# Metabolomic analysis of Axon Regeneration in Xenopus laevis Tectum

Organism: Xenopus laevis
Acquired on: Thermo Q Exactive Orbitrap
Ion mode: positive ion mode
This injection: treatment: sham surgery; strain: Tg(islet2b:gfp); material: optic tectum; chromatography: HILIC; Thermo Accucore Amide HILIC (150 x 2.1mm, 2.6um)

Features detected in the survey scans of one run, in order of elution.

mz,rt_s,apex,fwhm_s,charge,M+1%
74.0719,808,2.0e5,6,-,-
226.9510,808,1.9e5,5,-,-
251.1847,808,1.9e5,4,-,-
685.3910,808,1.9e5,5,1,44
270.2785,808,1.8e5,4,-,-
141.1384,808,1.8e5,4,-,-
268.2112,808,1.8e5,4,-,-
365.1562,808,1.8e5,6,-,-
305.1562,808,1.8e5,4,-,-
488.3572,808,1.7e5,5,-,-
708.4877,808,1.7e5,4,-,-
330.3146,808,1.7e5,4,-,-
318.2784,808,1.7e5,6,-,-
158.1536,808,1.6e5,4,-,-
118.0863,808,1.5e5,4,-,-
122.0964,808,1.5e5,4,-,-
150.1275,808,1.5e5,6,-,-
116.1435,808,1.5e5,6,-,-
348.3251,808,1.5e5,4,1,36
409.1824,808,1.5e5,4,-,-
255.1560,808,1.4e5,4,-,-
300.2009,808,1.4e5,4,-,-
254.2835,808,1.4e5,5,-,-
388.2530,808,1.4e5,4,-,-
250.2007,808,1.4e5,5,-,-
344.2270,808,1.4e5,4,-,-
90.0917,808,1.4e5,6,-,-
729.4168,808,1.4e5,6,1,38
212.1488,808,1.4e5,4,-,-
302.2835,808,1.4e5,5,-,-
106.1139,808,1.3e5,6,-,-
172.1692,808,1.3e5,5,-,-
106.0653,808,1.3e5,6,-,-
328.2322,808,1.2e5,6,-,-
169.1695,808,1.2e5,6,-,-
371.0915,808,1.2e5,4,-,-
186.1849,808,1.2e5,4,-,-
228.2681,808,1.1e5,6,-,-
136.1119,808,1.1e5,4,-,-
81.9883,808,1.1e5,6,-,-
321.1302,808,1.1e5,5,-,-
222.1695,808,1.1e5,4,-,-
368.4241,808,1.1e5,6,-,-
349.1824,808,1.1e5,5,-,-
200.2004,808,1.1e5,4,-,-
368.3513,808,1.0e5,6,-,-
242.9249,808,1.0e5,6,-,-
453.2083,808,1.0e5,4,-,-
432.2792,808,1.0e5,6,-,-
160.1328,808,1.0e5,6,-,-
310.2731,808,9.9e4,4,-,-
155.1540,808,9.7e4,6,-,-
356.3148,808,9.6e4,6,-,-
289.1404,808,9.6e4,4,-,-
183.1488,808,9.3e4,6,-,-
277.1042,808,9.2e4,7,-,-
326.3773,808,9.0e4,5,-,-
174.1485,808,8.9e4,4,-,-
193.1809,808,8.5e4,7,-,-
233.0780,808,8.5e4,4,-,-
242.2472,808,7.9e4,6,-,-
188.1641,808,7.7e4,7,-,-
393.2085,808,7.7e4,4,-,-
120.0808,808,7.6e4,6,-,-
141.1019,808,7.6e4,4,-,-
752.5141,808,7.4e4,6,-,-
83.0608,809,8.4e4,6,-,-
111.0917,813,3.1e5,4,-,-
81.0452,816,6.3e5,6,-,-
205.1906,816,5.7e5,4,-,-
121.0162,816,5.1e5,3,-,-
97.0763,816,4.6e5,6,-,-
123.0790,816,4.6e5,4,-,-
94.0655,816,4.1e5,5,-,-
101.1076,816,3.5e5,8,-,-
279.0832,816,3.4e5,7,-,-
354.1476,816,3.3e5,7,-,-
752.5136,816,2.4e5,9,-,-
74.0718,816,2.1e5,6,-,-
106.0653,816,2.0e5,8,-,-
168.1128,816,1.8e5,6,-,-
173.0780,816,1.5e5,7,-,-
328.3200,816,1.4e5,8,-,-
169.1597,816,1.4e5,9,-,-
343.3389,816,1.4e5,8,-,-
242.2836,816,1.3e5,8,-,-
380.2128,816,1.2e5,7,-,-
709.4905,816,1.1e5,8,-,-
337.2767,816,1.0e5,8,-,-
71.0735,816,9.8e4,7,-,-
133.1050,816,9.4e4,8,-,-
334.3368,816,9.3e4,8,-,-
268.2627,816,9.3e4,8,-,-
358.3457,816,9.2e4,8,-,-
405.2600,816,9.1e4,8,-,-
119.1260,816,8.3e4,8,-,-
135.0147,816,8.2e4,7,-,-
158.9637,816,7.9e4,10,-,-
87.7171,816,7.5e4,7,-,-
69.0453,816,7.5e4,8,-,-
79.9902,818,4.2e5,7,1,13
495.0892,818,1.8e5,8,-,-
183.1619,818,1.4e5,8,-,-
129.1021,818,9.3e4,9,-,-
388.3927,818,9.2e4,7,-,-
308.2421,819,7.7e5,4,1,23
277.1133,819,7.4e5,4,1,19
139.1227,819,7.1e5,4,-,-
312.2887,819,7.0e5,4,1,18
620.4351,819,6.9e5,4,1,44
336.2733,819,6.9e5,4,-,-
196.2055,819,6.8e5,4,1,14
532.3828,819,6.7e5,4,1,25
342.3356,819,6.7e5,4,-,-
346.3094,819,6.6e5,4,1,23
553.3121,819,6.3e5,4,1,29
305.1561,819,6.2e5,4,-,-
146.9800,819,6.0e5,4,-,-
240.1798,819,5.9e5,4,-,-
641.3642,819,5.6e5,4,1,51
193.1331,819,5.5e5,4,-,-
114.1277,819,5.4e5,4,-,-
685.3904,819,5.4e5,4,1,44
182.1899,819,5.2e5,4,-,-
321.1299,819,5.1e5,4,1,30
261.1301,819,5.1e5,4,-,-
280.2991,819,4.8e5,4,-,-
314.3043,819,4.6e5,4,1,29
509.2861,819,4.4e5,4,1,15
255.1559,819,4.4e5,4,-,-
331.2081,819,4.4e5,4,-,-
664.4609,819,4.4e5,4,1,37
318.2782,819,4.3e5,4,-,-
488.3565,819,4.2e5,4,1,20
270.2783,819,4.2e5,4,1,24
268.2110,819,4.1e5,4,-,-
168.1572,819,4.1e5,4,-,-
115.1230,819,4.1e5,4,-,-
708.4871,819,4.0e5,4,-,-
226.9508,819,4.0e5,4,-,-
126.1276,819,3.9e5,4,-,-
289.1402,819,3.9e5,5,-,-
344.2269,819,3.8e5,4,-,-
141.1383,819,3.8e5,7,-,-
250.2005,819,3.8e5,4,-,-
365.1561,819,3.7e5,4,-,-
729.4166,819,3.7e5,6,1,38
409.1823,819,3.6e5,4,-,-
251.1846,819,3.6e5,5,-,-
202.1796,819,3.6e5,4,-,-
371.0910,819,3.5e5,4,-,-
432.2792,819,3.5e5,6,-,-
337.1453,819,3.4e5,4,-,-
294.2784,819,3.3e5,5,-,-
537.3382,819,3.2e5,4,-,-
302.2833,819,3.2e5,4,-,-
158.1536,819,3.2e5,4,-,-
318.2912,819,3.2e5,4,-,-
150.1274,819,3.2e5,4,-,-
300.2007,819,3.1e5,4,-,-
254.2835,819,3.1e5,4,-,-
368.3513,819,3.1e5,6,-,-
330.3145,819,3.0e5,6,-,-
493.3121,819,3.0e5,6,-,-
349.1822,819,2.9e5,5,-,-
204.1783,819,2.9e5,6,-,-
222.1693,819,2.9e5,4,-,-
328.2320,819,2.8e5,8,-,-
340.3199,819,2.8e5,4,-,-
228.2680,819,2.8e5,4,-,-
256.1747,819,2.8e5,4,-,-
773.4428,819,2.7e5,4,-,-
348.3250,819,2.6e5,4,1,25
226.0115,819,2.6e5,4,-,-
453.2084,819,2.6e5,4,-,-
405.0519,819,2.6e5,5,-,-
479.0943,819,2.6e5,6,-,-
108.0809,819,2.5e5,8,-,-
186.1847,819,2.5e5,4,-,-
116.1434,819,2.5e5,6,-,-
329.1714,819,2.4e5,5,-,-
581.3644,819,2.4e5,4,1,53
374.3404,819,2.4e5,7,-,-
212.1486,819,2.4e5,4,-,-
118.0862,819,2.4e5,7,-,-
368.4242,819,2.3e5,5,-,-
350.1656,819,2.3e5,5,-,-
160.1328,819,2.3e5,6,-,-
393.2082,819,2.2e5,4,-,-
476.3054,819,2.2e5,5,-,-
172.1691,819,2.2e5,8,-,-
277.1040,819,2.2e5,4,-,-
625.3900,819,2.2e5,5,1,41
221.1854,819,2.2e5,6,-,-
272.2939,819,2.2e5,4,-,-
449.2862,819,2.1e5,6,-,-
310.2732,819,2.1e5,6,-,-
195.1222,819,2.1e5,4,-,-
122.0963,819,2.1e5,7,-,-
387.0860,819,2.1e5,6,-,-
